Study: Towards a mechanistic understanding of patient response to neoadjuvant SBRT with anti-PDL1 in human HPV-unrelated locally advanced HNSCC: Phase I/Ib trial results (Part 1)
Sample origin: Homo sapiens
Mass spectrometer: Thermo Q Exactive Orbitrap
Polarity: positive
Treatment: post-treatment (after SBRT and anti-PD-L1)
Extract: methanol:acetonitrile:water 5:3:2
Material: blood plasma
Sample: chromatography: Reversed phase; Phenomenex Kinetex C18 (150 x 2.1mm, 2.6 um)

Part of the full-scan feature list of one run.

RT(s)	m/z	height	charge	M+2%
109	432.201	9.8e5	1	-
110	286.201	1.8e6	1	-
110	155.118	6.2e5	-	-
110	245.138	4.0e6	1	-
110	285.130	2.0e6	1	-
110	110.020	1.1e6	-	-
110	102.034	1.1e6	-	-
110	154.990	5.8e5	-	-
110	122.547	5.4e5	-	-
110	94.046	5.3e5	-	-
111	263.149	1.8e6	1	-
111	308.206	9.6e5	-	-
111	280.175	5.1e5	-	-
111	554.175	4.5e5	-	-
111	128.107	4.5e6	1	-
111	87.081	1.5e6	-	-
111	118.086	9.4e5	-	-
111	113.060	7.1e5	-	-
111	177.073	7.1e5	2	-
111	69.071	6.3e5	-	-
111	177.091	6.0e5	-	-
111	167.085	2.4e6	1	-
111	310.201	2.4e6	1	-
111	105.091	1.9e6	-	-
111	256.169	1.7e6	1	-
111	288.216	1.2e6	1	-
111	104.107	4.5e5	-	-
112	215.128	1.3e8	1	1
112	233.138	1.1e8	1	1
112	255.120	4.3e7	1	1
112	129.055	2.0e7	1	1
112	147.065	1.6e7	1	-
112	250.165	1.4e7	1	1
112	111.044	8.5e6	1	-
112	101.060	6.9e6	1	-
112	197.117	6.0e6	1	-
112	278.196	3.4e6	-	-
112	256.154	3.0e6	1	-
112	83.050	2.3e6	-	-
112	487.251	2.1e6	1	-
112	271.094	1.8e6	1	-
112	153.091	1.0e6	1	-
112	272.164	8.1e5	-	-
112	179.106	7.7e5	1	-
112	252.112	6.0e5	2	-
112	509.233	4.8e5	1	-
112	142.086	4.5e5	-	-
112	239.146	4.1e5	-	-
112	146.117	4.0e5	-	-
112	195.123	3.9e5	-	-
113	148.068	8.0e5	-	-
113	279.199	5.9e5	-	-
113	398.326	5.4e5	1	-
113	170.081	4.0e5	-	-
113	187.096	8.6e6	1	-
113	350.180	7.6e6	1	3
113	333.154	3.4e6	1	-
113	355.136	3.0e6	1	-
113	522.355	3.0e6	1	-
113	84.081	1.8e6	-	-
113	275.101	6.0e5	-	-
113	205.107	5.2e5	-	-
113	568.339	5.0e5	-	-
114	253.120	9.4e6	1	-
114	74.097	3.4e6	1	-
114	167.047	1.9e6	1	-
114	298.177	1.7e6	1	-
114	213.196	1.2e6	1	-
114	114.074	9.8e5	-	-
114	84.058	8.9e5	-	-
114	86.097	7.2e5	-	-
114	163.133	4.9e5	-	-
114	520.339	2.8e6	1	-
114	275.038	1.4e6	1	64
114	494.323	1.3e6	-	-
114	314.232	1.3e6	1	-
114	229.143	9.3e5	1	-
114	424.159	9.3e5	1	-
114	313.162	6.9e5	1	-
114	111.021	6.0e5	-	-
114	327.216	5.5e5	-	-
114	102.128	4.7e5	-	-
114	109.102	4.2e5	-	-
114	246.243	3.9e5	-	-
115	408.222	6.3e6	1	4
115	413.178	2.7e6	1	3
115	273.169	2.7e6	1	-
115	391.196	1.2e6	1	-
115	336.237	1.2e6	1	-
115	291.180	4.7e5	1	-
115	308.206	4.0e5	-	-
115	373.185	4.1e6	1	4
115	97.077	1.2e6	-	-
116	378.212	1.3e7	-	-
116	383.167	3.1e6	1	3
116	406.243	2.3e6	1	-
116	316.248	1.5e6	-	-
116	191.106	6.3e5	1	-
116	183.078	5.9e5	-	-
116	363.216	5.7e5	1	-
116	380.217	3.8e5	-	-
117	361.185	1.5e7	1	3
117	343.175	4.2e6	1	-
117	379.215	2.3e6	-	-
117	83.061	1.1e8	1	-
117	703.574	2.7e6	1	12
117	169.086	1.3e6	1	-
117	186.131	5.7e5	-	-
117	226.180	3.9e5	-	-
118	441.209	2.3e6	1	5
119	544.339	2.8e6	1	-
119	783.571	1.5e6	-	-
119	734.568	1.1e6	-	-
119	774.599	9.7e5	-	-
119	806.568	8.5e5	-	-
119	342.263	7.7e5	1	-
120	496.339	1.2e7	1	-
120	524.371	1.1e7	1	5
120	436.254	8.9e6	1	4
120	760.583	7.5e6	-	-
120	401.216	6.9e6	1	3
120	758.568	6.8e6	1	-
120	786.599	4.1e6	1	-
120	464.285	3.4e6	1	4
120	419.227	3.3e6	1	4
120	784.583	1.8e6	1	-
120	184.073	1.1e6	-	-
120	762.590	1.0e6	-	-
120	241.227	1.0e6	1	-
120	274.274	9.5e5	1	-
120	808.583	8.6e5	-	-
120	564.301	8.6e5	1	-
120	748.584	6.8e5	-	-
120	701.558	6.0e5	1	-
120	275.185	4.8e5	1	-
120	257.174	5.3e5	1	-
121	313.237	1.1e6	1	-
121	498.345	5.7e5	-	-
121	735.572	4.6e5	-	-
121	546.354	4.2e5	-	-
121	761.587	3.5e6	-	-
121	782.568	2.9e6	-	-
121	447.258	2.4e6	1	4
121	492.316	1.0e6	1	-
121	469.240	7.5e5	1	-
121	788.608	6.7e5	1	-
121	622.343	5.4e5	-	-
121	429.248	4.7e5	1	-
121	295.226	4.6e5	1	-
121	775.603	4.5e5	-	-
121	331.247	4.5e5	-	-
121	809.587	4.3e5	1	-
121	807.571	4.1e5	-	-
123	167.085	1.1e6	1	-
123	592.332	1.0e6	1	7
123	104.107	7.8e5	1	-
123	780.552	4.6e5	1	-
123	370.295	4.5e5	1	-
123	575.306	4.4e5	1	-
123	231.101	9.6e5	1	4
123	185.096	7.0e5	-	-
123	228.196	4.8e5	1	-
123	526.292	4.3e5	1	-
126	158.154	4.2e5	1	-
127	104.107	4.0e5	-	-
129	415.211	6.6e5	1	4
130	418.243	1.2e6	1	4
130	401.216	5.4e5	1	3
136	446.274	2.0e6	1	4
136	429.248	6.4e5	1	4
136	451.230	8.3e5	1	4
142	100.040	1.5e6	1	-
143	104.107	5.7e5	1	-
145	117.066	7.3e5	-	-
152	104.107	4.0e5	-	-
156	338.341	1.1e6	1	3
173	104.107	7.3e5	1	-
182	104.107	4.5e5	-	-
191	760.584	3.9e5	1	-
195	104.107	4.5e5	-	-
199	141.085	8.0e5	-	-
199	104.107	4.0e5	-	-
200	75.056	7.7e5	-	-
202	111.092	5.3e5	-	-
204	83.061	3.5e7	1	-
204	140.082	1.2e7	-	-
204	113.071	4.6e6	1	-
204	101.071	2.5e6	1	-
204	71.061	1.7e6	1	-
204	98.072	1.5e6	-	-
204	97.077	1.1e6	-	-
204	74.061	1.1e6	-	-
204	223.063	4.1e5	-	-
204	154.097	4.1e5	-	-
204	84.045	4.0e5	-	-
209	72.045	6.8e5	-	-
209	125.071	3.9e5	-	-
210	76.040	2.5e6	-	-
210	115.050	4.2e5	-	-
211	104.107	4.6e5	-	-
